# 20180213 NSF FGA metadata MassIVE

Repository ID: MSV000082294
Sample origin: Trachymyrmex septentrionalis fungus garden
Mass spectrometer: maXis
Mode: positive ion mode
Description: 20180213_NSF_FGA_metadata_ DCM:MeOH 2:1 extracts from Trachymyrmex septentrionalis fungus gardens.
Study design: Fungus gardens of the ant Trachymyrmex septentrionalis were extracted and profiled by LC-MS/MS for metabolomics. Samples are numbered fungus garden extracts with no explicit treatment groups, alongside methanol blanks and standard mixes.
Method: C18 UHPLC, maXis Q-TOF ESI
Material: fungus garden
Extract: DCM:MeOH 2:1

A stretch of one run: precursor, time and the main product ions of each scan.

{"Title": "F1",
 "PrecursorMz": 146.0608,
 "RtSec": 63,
 "ions": [[96.9618, 82], [128.0515, 184], [146.0607, 999]]}

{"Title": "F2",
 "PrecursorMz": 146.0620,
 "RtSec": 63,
 "ions": [[104.0479, 148], [117.0498, 150], [118.0805, 95], [128.0568, 91], [130.0513, 47], [146.0600, 999]]}

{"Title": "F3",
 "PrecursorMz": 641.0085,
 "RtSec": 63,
 "ions": [[260.1527, 252], [267.1318, 237], [312.2066, 208], [338.1109, 297], [363.8883, 341], [435.9800, 292], [483.9822, 178], [487.2534, 168], [520.0021, 228], [580.0133, 287], [599.1258, 262], [601.9406, 277], [602.0194, 999], [604.0182, 198], [630.9963, 613], [637.9917, 321]]}

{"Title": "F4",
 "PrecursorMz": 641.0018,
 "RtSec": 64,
 "ions": [[148.9480, 303], [257.0273, 308], [295.1649, 331], [312.0553, 445], [316.9494, 241], [317.0178, 265], [344.9352, 208], [393.9901, 246], [412.9400, 241], [416.1111, 298], [425.0854, 317], [459.0139, 251], [467.0573, 379], [476.9948, 327], [478.0807, 322], [493.9651, 445], [495.0338, 303], [565.8612, 431], [582.0193, 227], [583.1299, 284], [602.0148, 999], [603.0007, 312]]}

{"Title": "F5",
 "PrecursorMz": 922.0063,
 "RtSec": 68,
 "ions": [[174.8997, 123], [195.0432, 170], [247.0864, 151], [258.0379, 172], [301.0898, 153], [383.0032, 198], [397.7159, 98], [423.1625, 161], [484.7586, 133], [492.9125, 127], [539.9961, 141], [588.1458, 151], [622.0224, 116], [644.0328, 139], [655.5349, 161], [669.2750, 123], [692.9199, 108], [734.1887, 133], [831.6078, 135], [888.9432, 161], [904.1099, 121], [922.0079, 999]]}

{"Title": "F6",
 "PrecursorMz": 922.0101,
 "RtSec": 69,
 "ions": [[118.9736, 162], [156.0138, 134], [298.0859, 131], [303.1161, 107], [325.1422, 76], [487.4473, 104], [509.0538, 121], [521.2299, 157], [529.9659, 117], [594.5609, 129], [602.1531, 89], [604.9890, 99], [622.0292, 293], [642.8914, 155], [659.9964, 111], [697.1963, 73], [700.8294, 132], [740.7870, 132], [742.1617, 93], [802.3212, 79], [878.1254, 93], [922.0167, 999]]}

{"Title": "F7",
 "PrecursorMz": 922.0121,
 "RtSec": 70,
 "ions": [[229.0996, 105], [297.0829, 94], [301.1717, 86], [352.0399, 124], [391.8025, 85], [433.4577, 99], [485.4592, 137], [488.9585, 86], [546.8302, 98], [562.0071, 123], [579.0766, 79], [586.9313, 117], [618.7665, 83], [622.0216, 91], [644.0139, 130], [677.9859, 145], [697.9346, 83], [725.0490, 105], [747.9348, 85], [752.9240, 181], [886.1721, 104], [922.0156, 999]]}

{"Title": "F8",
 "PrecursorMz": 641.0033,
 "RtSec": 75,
 "ions": [[159.9532, 273], [176.0523, 181], [190.0551, 153], [190.9228, 202], [216.9139, 158], [265.0440, 194], [307.1990, 181], [311.0022, 184], [347.0082, 189], [354.0699, 184], [357.0871, 151], [426.0601, 174], [435.9737, 204], [465.9058, 148], [487.1880, 192], [519.0020, 186], [566.0054, 197], [576.9073, 225], [581.0489, 153], [602.0183, 999], [603.0236, 156], [640.9938, 181]]}

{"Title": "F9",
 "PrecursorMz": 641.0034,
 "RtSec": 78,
 "ions": [[140.0736, 90], [196.0986, 90], [288.9348, 85], [359.1347, 125], [392.9533, 51], [448.8936, 65], [451.1683, 54], [455.9803, 62], [458.9656, 71], [482.0411, 57], [518.0206, 99], [529.1284, 99], [540.0138, 203], [565.2091, 54], [570.0558, 84], [582.0092, 84], [602.0263, 999], [603.0260, 180], [622.0268, 220], [637.9751, 169]]}

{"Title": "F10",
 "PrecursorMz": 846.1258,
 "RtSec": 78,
 "ions": [[147.0685, 135], [221.0781, 101], [223.0981, 129], [225.1113, 999], [227.1307, 344], [265.0668, 95], [409.4171, 45], [433.4270, 117], [435.0447, 95], [475.8497, 97], [507.0072, 110], [554.0582, 77], [570.8757, 99], [626.8567, 57], [643.0419, 56], [644.0002, 288], [645.0086, 65], [679.9779, 103], [681.9987, 99], [705.9825, 83], [771.2527, 71]]}

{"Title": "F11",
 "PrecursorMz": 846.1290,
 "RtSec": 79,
 "ions": [[125.9537, 90], [154.9470, 125], [225.1105, 999], [227.1295, 318], [319.0982, 92], [337.1204, 122], [361.0408, 145], [405.0609, 92], [451.3904, 89], [468.0615, 110], [490.2044, 151], [502.0257, 81], [525.0537, 100], [558.0200, 99], [574.5850, 104], [622.1503, 114], [635.3185, 144], [644.0245, 152], [646.0258, 81], [712.9500, 93], [715.9580, 78], [724.9781, 97]]}

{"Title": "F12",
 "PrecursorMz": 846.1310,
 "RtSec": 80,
 "ions": [[200.8774, 100], [223.1340, 73], [225.1093, 999], [226.0672, 114], [227.1345, 114], [229.1442, 75], [259.1041, 104], [385.1523, 99], [467.9196, 99], [482.1783, 113], [502.8976, 73], [503.8244, 108], [521.0856, 70], [540.0085, 65], [544.8753, 118], [576.7325, 87], [602.0193, 73], [602.7483, 68], [644.0086, 769], [659.9472, 71], [677.9705, 87], [843.2361, 83]]}

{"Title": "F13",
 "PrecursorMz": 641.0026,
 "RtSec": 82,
 "ions": [[279.0537, 204], [283.1564, 111], [309.9945, 194], [315.1475, 159], [327.9645, 141], [353.0317, 192], [375.9341, 101], [388.9462, 210], [415.9331, 121], [475.9499, 153], [499.0177, 143], [509.0129, 123], [518.0422, 113], [533.0494, 194], [535.1008, 155], [537.2344, 190], [539.9891, 105], [582.0297, 190], [599.9607, 131], [602.0298, 999], [603.0374, 212], [637.9705, 121]]}

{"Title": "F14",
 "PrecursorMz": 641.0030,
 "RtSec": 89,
 "ions": [[239.1026, 154], [243.0452, 178], [267.0278, 167], [320.9060, 135], [356.1619, 132], [375.9305, 192], [377.2440, 194], [381.8453, 219], [391.1576, 246], [420.0660, 184], [424.7969, 170], [432.9678, 173], [475.9939, 154], [514.9974, 267], [520.0128, 170], [540.0364, 157], [582.0297, 132], [586.0760, 184], [602.0257, 999], [603.0362, 289], [604.9672, 178], [639.0370, 138]]}

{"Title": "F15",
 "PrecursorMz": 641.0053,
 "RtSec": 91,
 "ions": [[187.1120, 89], [248.9783, 56], [308.0766, 51], [324.0335, 72], [330.2390, 41], [363.1130, 82], [393.9551, 65], [447.0724, 101], [455.1262, 61], [456.1194, 57], [473.0389, 65], [495.9380, 86], [510.0546, 91], [517.2296, 84], [518.0017, 91], [561.9975, 88], [582.0369, 88], [602.0179, 999], [603.0184, 45], [630.4532, 79], [641.0012, 124]]}

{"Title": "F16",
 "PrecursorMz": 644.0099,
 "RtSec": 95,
 "ions": [[125.9960, 136], [145.0577, 107], [146.0799, 96], [255.0729, 145], [302.6793, 104], [309.1468, 104], [355.2088, 99], [381.1917, 136], [409.1588, 96], [419.9624, 118], [440.8934, 105], [464.8743, 96], [496.9516, 152], [509.1192, 99], [510.8044, 97], [520.0025, 115], [540.0074, 139], [587.9580, 110], [602.0235, 250], [604.2023, 97], [619.9742, 97], [644.0168, 999]]}

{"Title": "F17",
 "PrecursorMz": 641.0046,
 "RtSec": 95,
 "ions": [[257.9767, 119], [311.0342, 90], [321.9286, 169], [343.1085, 88], [367.0249, 102], [420.9593, 154], [421.1550, 166], [436.9780, 99], [449.9325, 181], [451.0909, 99], [475.9916, 100], [477.2000, 100], [480.9807, 145], [525.0765, 90], [526.3625, 171], [538.0060, 111], [539.9600, 97], [582.0314, 131], [602.0270, 999], [603.0160, 166], [611.2552, 95], [619.9837, 130]]}

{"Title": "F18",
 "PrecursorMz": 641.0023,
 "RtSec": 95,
 "ions": [[109.1034, 161], [171.0392, 188], [275.0306, 125], [277.0374, 125], [279.0497, 176], [288.9683, 118], [293.0999, 133], [320.9872, 332], [345.0450, 123], [371.9553, 116], [411.0380, 146], [538.0169, 125], [539.9905, 142], [542.0209, 114], [559.0172, 121], [582.0450, 118], [601.9368, 150], [602.0183, 999], [602.1709, 114], [603.0245, 280], [638.2126, 129], [640.9974, 154]]}

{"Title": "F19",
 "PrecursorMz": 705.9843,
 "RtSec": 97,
 "ions": [[253.0147, 84], [254.8111, 89], [268.9257, 105], [289.0483, 108], [393.9787, 103], [453.0205, 125], [473.0670, 125], [473.9532, 180], [505.1633, 160], [538.0132, 87], [540.0046, 127], [582.0365, 225], [602.0434, 298], [619.9694, 275], [622.0338, 256], [623.0272, 87], [639.9695, 89], [644.0130, 537], [645.0178, 303], [646.0461, 115], [685.9626, 187], [705.9818, 999]]}

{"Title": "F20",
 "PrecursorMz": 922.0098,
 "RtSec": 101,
 "ions": [[247.9264, 100], [259.0337, 106], [315.0902, 95], [344.1840, 95], [355.0454, 93], [451.9149, 113], [463.0582, 86], [476.8612, 130], [498.7969, 167], [507.5075, 118], [553.0648, 104], [602.0281, 120], [636.0308, 139], [644.0090, 393], [645.0069, 111], [670.8974, 155], [677.8232, 104], [697.0176, 134], [751.8096, 104], [790.0178, 102], [797.9468, 125], [922.0154, 999]]}

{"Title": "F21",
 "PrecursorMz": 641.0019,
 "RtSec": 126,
 "ions": [[162.0161, 206], [254.2076, 91], [272.9992, 133], [318.7801, 131], [342.9668, 62], [383.1097, 186], [417.9848, 104], [426.0292, 160], [436.8824, 118], [445.9578, 73], [467.1420, 113], [517.0417, 73], [529.1212, 133], [540.0239, 120], [551.0596, 102], [562.0337, 142], [575.0706, 151], [582.0024, 58], [602.0288, 999], [619.9624, 131]]}

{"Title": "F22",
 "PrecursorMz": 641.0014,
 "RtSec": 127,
 "ions": [[181.1623, 235], [210.8964, 283], [247.1458, 226], [253.0237, 246], [271.0249, 169], [310.9857, 235], [321.8053, 263], [336.9729, 232], [338.9937, 175], [386.0516, 252], [431.0917, 298], [443.2912, 312], [483.9571, 220], [552.6810, 137], [567.8845, 149], [579.9471, 220], [599.7926, 94], [602.0137, 999], [602.1779, 192], [603.0269, 120], [603.0718, 149], [620.2531, 260]]}

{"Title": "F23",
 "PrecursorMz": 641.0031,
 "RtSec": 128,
 "ions": [[168.0045, 279], [292.0003, 175], [321.2076, 204], [343.0986, 204], [343.1452, 136], [437.0902, 261], [456.8475, 254], [467.0467, 218], [483.0232, 240], [516.0879, 186], [582.0424, 319], [601.9625, 197], [602.0285, 999], [603.0294, 526], [604.0168, 326], [617.9678, 161], [619.9310, 97], [619.9811, 469], [622.7252, 276]]}

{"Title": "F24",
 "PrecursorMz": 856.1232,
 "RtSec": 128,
 "ions": [[194.9837, 70], [235.0975, 219], [236.0972, 105], [238.0388, 80], [275.0481, 83], [325.1287, 133], [395.9747, 70], [409.8831, 88], [447.8593, 55], [464.0044, 104], [473.0813, 49], [473.9829, 97], [495.2037, 51], [523.3614, 109], [528.9641, 75], [545.0030, 62], [550.0295, 84], [623.3323, 66], [641.4911, 88], [644.0123, 999], [644.9960, 105], [750.9266, 50]]}

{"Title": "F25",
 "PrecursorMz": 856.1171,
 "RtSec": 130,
 "ions": [[234.1419, 70], [235.1010, 127], [237.0339, 135], [250.8754, 85], [354.3188, 74], [393.1482, 136], [404.1402, 160], [418.1572, 79], [449.9246, 76], [488.0859, 98], [535.9391, 73], [538.8478, 82], [559.1202, 115], [569.0795, 71], [588.0896, 83], [602.0406, 103], [644.0093, 999], [644.9967, 62], [646.0373, 76], [701.0735, 129], [725.7119, 62], [726.9761, 100]]}

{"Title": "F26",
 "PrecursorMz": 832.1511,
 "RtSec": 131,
 "ions": [[211.1322, 999], [212.1349, 140], [644.0081, 187], [645.0142, 41]]}

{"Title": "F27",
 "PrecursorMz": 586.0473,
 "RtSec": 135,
 "ions": [[125.9967, 164], [131.9544, 131], [238.8818, 94], [264.1337, 199], [297.0598, 133], [308.0083, 117], [324.9386, 99], [399.0918, 120], [413.9724, 108], [414.1004, 122], [414.9610, 92], [437.9942, 99], [441.3748, 113], [450.0390, 92], [455.9861, 129], [456.0092, 160], [475.9905, 354], [510.2253, 101], [557.9384, 152], [558.0197, 999], [559.0140, 124], [583.1518, 115]]}

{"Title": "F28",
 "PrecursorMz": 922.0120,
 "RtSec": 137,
 "ions": [[211.0584, 88], [289.0716, 72], [299.1464, 125], [309.1274, 88], [338.1553, 110], [338.9280, 81], [340.8500, 79], [341.8388, 86], [343.0660, 109], [364.8971, 84], [384.2068, 95], [400.0551, 78], [565.0540, 93], [569.4011, 65], [617.0025, 107], [644.0853, 110], [681.0324, 64], [709.9995, 111], [733.2384, 71], [751.0397, 77], [903.2312, 103], [922.0053, 999]]}

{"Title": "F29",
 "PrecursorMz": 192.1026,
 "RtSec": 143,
 "ions": [[107.0762, 80], [107.9557, 46], [108.0790, 99], [113.0565, 57], [114.9986, 39], [116.9744, 79], [134.0579, 195], [135.0409, 42], [136.9570, 52], [137.9629, 58], [147.0962, 23], [148.0721, 56], [149.0858, 206], [150.0717, 85], [150.0933, 268], [174.0904, 53], [178.0879, 61], [192.1037, 999]]}

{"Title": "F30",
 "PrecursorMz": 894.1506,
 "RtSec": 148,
 "ions": [[175.0611, 56], [263.1090, 62], [273.1014, 54], [273.1345, 999], [274.1393, 201], [343.1768, 56], [345.1190, 53], [403.0183, 79], [413.1762, 74], [476.1148, 67], [499.1841, 83], [528.0665, 60], [542.0630, 67], [545.9821, 48], [577.0964, 48], [621.1767, 58], [622.0510, 48], [644.0137, 708], [645.0036, 99], [661.9996, 49], [760.2001, 72], [767.9645, 55]]}

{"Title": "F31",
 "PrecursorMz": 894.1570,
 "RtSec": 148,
 "ions": [[109.0694, 58], [127.0399, 48], [141.0755, 45], [206.8172, 51], [240.9727, 48], [271.0800, 61], [271.1420, 48], [273.1308, 999], [274.1225, 46], [275.1383, 53], [380.1480, 46], [406.0447, 50], [451.1241, 46], [622.0521, 43], [644.0031, 356], [645.0200, 103], [724.0303, 41], [753.1475, 52]]}

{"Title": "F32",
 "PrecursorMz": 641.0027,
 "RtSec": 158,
 "ions": [[186.0484, 143], [186.0734, 149], [209.1348, 169], [244.1560, 169], [269.0093, 241], [294.1342, 123], [337.0991, 164], [350.1542, 145], [351.1042, 246], [355.1795, 123], [367.0293, 169], [413.1397, 142], [421.1777, 170], [444.8166, 113], [525.0845, 133], [529.1739, 147], [540.0571, 174], [583.2405, 150], [602.0227, 999], [603.2016, 116], [622.0220, 216], [641.0115, 216]]}

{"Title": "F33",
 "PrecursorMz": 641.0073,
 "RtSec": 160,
 "ions": [[129.0409, 188], [149.0598, 155], [186.0114, 169], [230.9547, 146], [289.9761, 180], [290.9787, 151], [308.9868, 150], [309.1060, 148], [337.9701, 211], [352.0941, 144], [361.0809, 153], [363.0601, 125], [450.1543, 134], [477.1136, 175], [477.1748, 128], [485.2893, 140], [485.6804, 209], [518.0025, 190], [602.0215, 999], [603.0096, 211], [637.9590, 155], [641.0035, 251]]}

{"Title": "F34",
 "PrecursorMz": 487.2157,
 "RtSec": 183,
 "ions": [[110.9782, 58], [116.0331, 56], [135.0432, 47], [166.0833, 49], [203.1179, 64], [209.1258, 49], [214.0673, 79], [274.1059, 46], [277.0748, 48], [279.1001, 52], [282.1624, 59], [300.1757, 46], [301.2285, 65], [313.1389, 57], [335.0873, 59], [338.2775, 51], [355.1641, 46], [384.1259, 56], [468.3058, 100], [484.3044, 59], [485.2392, 121], [487.2149, 999]]}

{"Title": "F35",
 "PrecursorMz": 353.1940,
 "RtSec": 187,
 "ions": [[121.1001, 179], [131.0867, 138], [134.0663, 114], [137.0958, 108], [144.1010, 171], [161.1058, 88], [162.1047, 89], [181.0989, 117], [202.0992, 141], [214.1315, 112], [216.0702, 90], [247.1326, 98], [249.1168, 93], [272.0288, 104], [273.1192, 106], [275.1701, 106], [291.0496, 110], [293.1280, 100], [337.1621, 85], [351.1576, 97], [351.1984, 106], [353.1929, 999]]}

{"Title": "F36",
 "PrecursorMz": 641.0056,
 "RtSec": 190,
 "ions": [[273.1330, 159], [281.1365, 198], [294.1046, 155], [325.0296, 148], [326.0338, 159], [333.1652, 214], [338.1509, 171], [379.1658, 229], [392.0861, 159], [399.1337, 157], [437.0783, 148], [477.9924, 290], [535.0292, 161], [563.1555, 169], [586.1096, 159], [602.0171, 999], [602.0877, 183], [603.0273, 175], [622.0392, 152], [624.0953, 148], [638.2415, 146], [641.0131, 282]]}

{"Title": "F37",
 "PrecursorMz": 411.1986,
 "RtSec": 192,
 "ions": [[105.0682, 199], [117.0675, 143], [140.9870, 174], [143.0924, 165], [149.1026, 290], [157.0866, 161], [159.1216, 156], [161.1331, 152], [177.1182, 183], [203.0728, 168], [218.1204, 156], [230.9958, 190], [245.9260, 226], [253.0770, 183], [287.1165, 161], [302.1285, 168], [350.1310, 186], [351.1724, 204], [390.0872, 150], [409.1437, 159], [409.1825, 249], [411.1975, 999]]}

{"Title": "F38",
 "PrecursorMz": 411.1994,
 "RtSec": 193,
 "ions": [[128.0641, 141], [131.0960, 133], [133.0317, 106], [149.0814, 100], [163.0672, 100], [167.0702, 107], [171.1286, 120], [173.0628, 89], [176.0722, 117], [201.0265, 100], [209.0000, 90], [233.1529, 141], [235.0651, 104], [245.0702, 93], [312.2005, 100], [315.1133, 99], [351.1847, 455], [352.1652, 93], [359.2544, 98], [393.1556, 92], [393.1938, 152], [411.2001, 999]]}

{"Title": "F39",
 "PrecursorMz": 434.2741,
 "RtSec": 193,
 "ions": [[119.0884, 202], [125.0622, 175], [143.0846, 155], [148.0371, 177], [159.1113, 160], [160.0815, 210], [162.0956, 150], [167.0804, 182], [177.0955, 166], [177.1279, 155], [187.1477, 217], [197.1335, 204], [215.1420, 999], [216.1475, 190], [219.1906, 213], [233.1509, 631], [234.1471, 332], [253.1203, 160], [275.1667, 363], [283.0558, 184], [293.1711, 434], [339.1172, 166]]}

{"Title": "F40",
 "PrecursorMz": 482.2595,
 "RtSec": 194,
 "ions": [[99.0277, 120], [107.0850, 109], [107.0982, 143], [115.0382, 104], [123.0443, 100], [124.0393, 85], [135.1221, 204], [151.0689, 94], [151.1321, 101], [153.1290, 999], [153.1672, 94], [154.1281, 94], [158.0948, 104], [165.0508, 103], [177.0443, 86], [199.1142, 135], [229.0564, 94], [245.0853, 95], [247.0830, 87], [277.0551, 102], [328.0198, 108], [343.1494, 121]]}

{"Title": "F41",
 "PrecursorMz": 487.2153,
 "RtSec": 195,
 "ions": [[104.0354, 31], [118.0918, 41], [145.1289, 31], [152.0517, 33], [176.9979, 31], [189.0629, 31], [203.1056, 33], [216.0683, 37], [217.0609, 31], [229.1226, 35], [254.0337, 40], [278.0795, 32], [306.1522, 31], [332.1125, 40], [335.0985, 150], [343.1816, 31], [351.2625, 38], [355.1678, 48], [355.1906, 48], [371.9971, 41], [375.0613, 33], [487.2174, 999]]}

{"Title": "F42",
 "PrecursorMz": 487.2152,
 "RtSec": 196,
 "ions": [[119.0846, 70], [137.1019, 53], [140.0745, 65], [151.0383, 79], [215.1356, 61], [222.1146, 70], [227.1030, 55], [239.0582, 63], [257.0793, 65], [270.0371, 50], [282.9816, 52], [284.1464, 64], [295.1743, 70], [325.1814, 54], [335.0930, 135], [336.1047, 51], [346.2059, 70], [358.1978, 55], [366.2809, 53], [395.1909, 58], [452.2256, 63], [487.2164, 999]]}

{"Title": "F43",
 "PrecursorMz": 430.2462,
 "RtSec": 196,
 "ions": [[99.0469, 94], [102.0936, 53], [123.1182, 165], [144.0711, 46], [159.0675, 227], [161.1014, 42], [169.1028, 44], [216.1247, 999], [217.1277, 99], [233.1261, 46], [249.1302, 41], [430.2475, 89]]}

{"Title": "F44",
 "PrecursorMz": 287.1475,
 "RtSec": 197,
 "ions": [[95.0878, 430], [117.0788, 354], [129.0723, 312], [133.1036, 516], [137.0454, 300], [144.0690, 224], [153.0474, 380], [159.1137, 310], [164.0354, 595], [183.0690, 236], [198.0524, 413], [202.0893, 318], [216.0648, 999], [217.1225, 242], [226.0508, 807], [227.0580, 878], [234.0715, 277], [244.0630, 866], [254.0412, 834], [257.0321, 256], [272.0561, 250], [272.0825, 262]]}

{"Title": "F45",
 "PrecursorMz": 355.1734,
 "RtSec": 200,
 "ions": [[107.0787, 192], [109.0925, 175], [123.0386, 221], [134.0556, 173], [137.0614, 169], [143.0914, 421], [145.0720, 177], [145.0984, 295], [149.0764, 163], [150.1022, 178], [153.0354, 175], [159.0765, 194], [164.0606, 178], [165.0894, 192], [167.0903, 219], [174.0787, 258], [192.1006, 196], [203.0575, 320], [218.9956, 192], [230.0544, 217], [303.1481, 254], [355.1737, 999]]}

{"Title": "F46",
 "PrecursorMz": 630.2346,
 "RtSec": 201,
 "ions": [[99.0566, 185], [123.0113, 176], [130.0505, 350], [145.0622, 721], [153.0642, 202], [167.0695, 167], [176.9492, 200], [177.0327, 999], [183.1215, 289], [190.0453, 180], [199.0769, 338], [230.1220, 216], [231.0416, 421], [236.9959, 176], [247.1345, 252], [273.0651, 182], [274.1108, 174], [288.0666, 470], [293.1010, 183], [293.1768, 182], [306.0761, 529], [324.0862, 182]]}

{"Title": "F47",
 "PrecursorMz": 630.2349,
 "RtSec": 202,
 "ions": [[107.0873, 99], [111.0817, 96], [130.0506, 108], [144.0900, 147], [145.0612, 999], [152.0425, 98], [177.0340, 323], [178.0350, 105], [185.1268, 183], [197.1335, 105], [199.0710, 358], [211.0770, 106], [229.1242, 388], [233.1593, 93], [248.0191, 108], [251.1137, 97], [256.1187, 116], [306.0846, 146], [311.0982, 93], [339.0580, 130], [381.1848, 105], [391.1815, 93]]}

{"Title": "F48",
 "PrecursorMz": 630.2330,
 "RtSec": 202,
 "ions": [[130.0557, 176], [145.0606, 999], [153.0664, 187], [157.1023, 140], [173.0649, 106], [175.1168, 122], [177.0314, 288], [177.0553, 112], [184.1135, 100], [187.0719, 106], [195.1186, 119], [199.0768, 375], [229.1218, 170], [256.0951, 151], [257.0999, 110], [288.0664, 103], [291.0982, 101], [307.1121, 114], [309.1635, 160], [409.1019, 127], [425.1105, 97], [447.2067, 100]]}

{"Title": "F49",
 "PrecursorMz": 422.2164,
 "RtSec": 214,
 "ions": [[100.0758, 420], [101.0815, 112], [116.0674, 66], [122.0738, 68], [128.0240, 64], [128.0722, 999], [129.0759, 93], [141.0615, 66], [182.0428, 74], [185.0765, 63], [198.0500, 70], [208.9042, 83], [211.0384, 90], [225.1290, 80], [232.1639, 71], [240.0983, 62], [243.1172, 62], [290.1613, 65], [294.0692, 70], [312.1248, 65], [376.2142, 129], [422.2141, 112]]}

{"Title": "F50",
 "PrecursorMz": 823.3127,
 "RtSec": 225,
 "ions": [[178.1186, 129], [181.0421, 135], [183.0641, 270], [193.0699, 162], [193.0946, 156], [197.1369, 131], [205.0414, 159], [216.0743, 290], [216.1142, 126], [219.0747, 126], [225.0757, 191], [237.1076, 247], [248.0652, 125], [329.1335, 120], [349.1498, 130], [364.8045, 126], [413.1765, 138], [457.2051, 130], [501.1682, 999], [502.1727, 558], [503.1818, 121], [508.2023, 167]]}

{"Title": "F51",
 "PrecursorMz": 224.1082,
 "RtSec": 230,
 "ions": [[105.0333, 999], [105.0689, 146], [106.9797, 65], [127.9612, 65], [129.0676, 221], [140.1148, 86], [142.0237, 97], [143.0868, 53], [145.0994, 144], [153.0210, 139], [159.1180, 332], [166.0759, 88], [167.0612, 169], [182.0695, 132], [205.0479, 158]]}

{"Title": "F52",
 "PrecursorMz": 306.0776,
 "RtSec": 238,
 "ions": [[141.0551, 22], [143.0899, 18], [145.0966, 21], [147.1100, 21], [157.0852, 18], [167.0706, 20], [171.1212, 23], [178.1359, 20], [182.1019, 24], [193.1003, 22], [208.0975, 25], [230.1300, 20], [233.0433, 19], [235.0637, 23], [256.1142, 21], [263.0565, 398], [264.0573, 38], [265.0638, 20], [291.0520, 124], [292.0651, 20], [292.1036, 18], [306.0758, 999]]}

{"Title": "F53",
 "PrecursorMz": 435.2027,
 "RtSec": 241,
 "ions": [[109.1004, 176], [143.0848, 161], [145.0587, 201], [161.0566, 176], [168.1135, 152], [171.1171, 186], [177.0944, 152], [178.0972, 315], [181.0825, 249], [188.0729, 180], [188.1214, 151], [190.1040, 159], [203.1002, 163], [209.1212, 999], [210.1218, 254], [211.1161, 166], [223.1065, 159], [229.1307, 149], [239.1075, 161], [241.1595, 149], [243.1067, 146], [339.1578, 259]]}

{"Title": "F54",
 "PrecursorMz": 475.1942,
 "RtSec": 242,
 "ions": [[99.9911, 90], [112.0866, 115], [127.0766, 98], [132.0831, 322], [147.1220, 107], [152.0746, 90], [161.1009, 97], [177.0528, 180], [189.0919, 112], [195.0174, 99], [205.0513, 347], [211.0970, 92], [215.0655, 95], [239.0950, 123], [249.1337, 98], [262.1540, 98], [268.0917, 91], [309.9683, 111], [341.1401, 122], [455.2158, 93], [455.3014, 103], [475.1940, 999]]}

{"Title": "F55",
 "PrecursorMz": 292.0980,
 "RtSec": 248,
 "ions": [[121.0774, 67], [141.0700, 82], [147.0470, 60], [147.0741, 48], [168.1051, 56], [200.1123, 53], [205.0330, 59], [207.9562, 52], [223.0577, 61], [231.0674, 122], [247.9971, 44], [248.0711, 279], [249.0793, 49], [256.0993, 58], [259.0552, 47], [260.0693, 84], [276.0672, 415], [277.0744, 999], [277.1362, 55], [278.0730, 162], [290.2205, 46], [292.0998, 775]]}

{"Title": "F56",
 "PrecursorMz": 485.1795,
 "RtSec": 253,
 "ions": [[95.0526, 250], [107.0836, 193], [129.0715, 208], [133.1043, 359], [138.0606, 220], [159.0832, 329], [160.0697, 210], [163.1040, 261], [178.1024, 554], [183.0703, 762], [185.1267, 203], [192.0810, 841], [193.0856, 999], [216.0796, 304], [217.1495, 197], [218.0402, 203], [221.1216, 663], [232.0670, 235], [408.1640, 197], [468.2257, 222], [483.3066, 246], [485.1796, 548]]}

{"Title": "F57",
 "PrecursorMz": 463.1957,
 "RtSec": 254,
 "ions": [[105.0729, 218], [107.0883, 129], [133.0663, 141], [137.0626, 230], [140.0450, 206], [141.0541, 147], [150.0713, 290], [155.0863, 322], [163.0733, 134], [178.0951, 168], [179.0716, 211], [181.0861, 239], [183.0691, 136], [188.0950, 134], [192.0777, 240], [193.0881, 789], [194.0927, 255], [209.0757, 284], [211.0984, 999], [221.1157, 180], [375.2677, 141], [433.3152, 156]]}

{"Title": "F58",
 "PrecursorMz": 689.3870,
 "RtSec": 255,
 "ions": [[153.0502, 205], [155.0363, 165], [161.1022, 166], [181.0886, 205], [203.0630, 199], [209.1231, 424], [244.1076, 168], [268.1444, 178], [283.1124, 170], [289.0794, 176], [303.0379, 207], [323.1321, 165], [339.0288, 178], [346.1982, 168], [367.1782, 230], [389.1587, 195], [393.0168, 168], [509.2873, 207], [520.0010, 223], [582.0159, 300], [687.2861, 292], [689.3822, 999]]}

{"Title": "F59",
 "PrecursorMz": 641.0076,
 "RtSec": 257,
 "ions": [[146.1072, 255], [148.0530, 230], [149.0962, 225], [179.1511, 244], [203.1476, 331], [209.1216, 382], [229.1219, 275], [230.1255, 309], [238.1558, 250], [279.0385, 258], [300.9849, 241], [349.0811, 255], [413.6645, 272], [453.1058, 270], [472.1542, 236], [482.2663, 239], [487.2549, 233], [517.1934, 227], [560.1000, 309], [602.0233, 999], [604.3109, 292], [622.2592, 278]]}

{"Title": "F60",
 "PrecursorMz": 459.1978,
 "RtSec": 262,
 "ions": [[95.0910, 229], [97.0981, 282], [105.0716, 201], [109.0997, 193], [132.0795, 221], [135.1209, 199], [147.0893, 221], [151.1062, 213], [159.1380, 195], [184.0747, 225], [185.1398, 261], [189.0473, 302], [189.1284, 188], [197.1379, 207], [205.0512, 561], [216.0908, 274], [237.2115, 188], [250.0798, 610], [251.0927, 365], [355.1804, 263], [457.2279, 225], [459.1980, 999]]}

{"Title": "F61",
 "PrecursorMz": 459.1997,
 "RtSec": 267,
 "ions": [[141.1515, 89], [153.0709, 92], [159.1118, 87], [163.0705, 91], [173.0907, 93], [180.0837, 83], [182.0914, 128], [186.1311, 74], [194.1206, 76], [205.0211, 157], [205.0482, 999], [209.1224, 111], [210.0964, 94], [216.1443, 73], [229.0833, 86], [235.1487, 73], [270.0560, 73], [279.1765, 72], [289.1545, 87], [311.1754, 89], [383.1602, 81], [459.1937, 326]]}

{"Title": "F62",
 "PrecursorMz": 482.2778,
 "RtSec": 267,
 "ions": [[133.0696, 90], [137.0581, 126], [157.0983, 95], [161.0699, 100], [165.0878, 119], [173.1371, 148], [178.0995, 85], [179.0692, 88], [181.0872, 87], [192.0618, 87], [194.0927, 94], [209.0828, 88], [209.1153, 999], [216.0801, 101], [221.1559, 122], [223.1046, 104], [255.2011, 103], [285.1764, 95], [321.6583, 100], [331.2214, 87], [350.9865, 113], [394.9678, 88]]}

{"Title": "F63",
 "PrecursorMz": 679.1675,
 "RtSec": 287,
 "ions": [[105.0719, 96], [119.0487, 114], [147.0454, 999], [155.1008, 101], [173.0994, 156], [187.1340, 95], [197.0628, 106], [200.1085, 104], [203.1914, 108], [209.0784, 94], [227.1104, 119], [257.1402, 100], [287.0532, 139], [326.2023, 108], [367.1867, 97], [371.0799, 103], [411.1778, 112], [427.1672, 106], [443.1912, 119], [539.9904, 100], [562.2576, 94], [622.0252, 95]]}
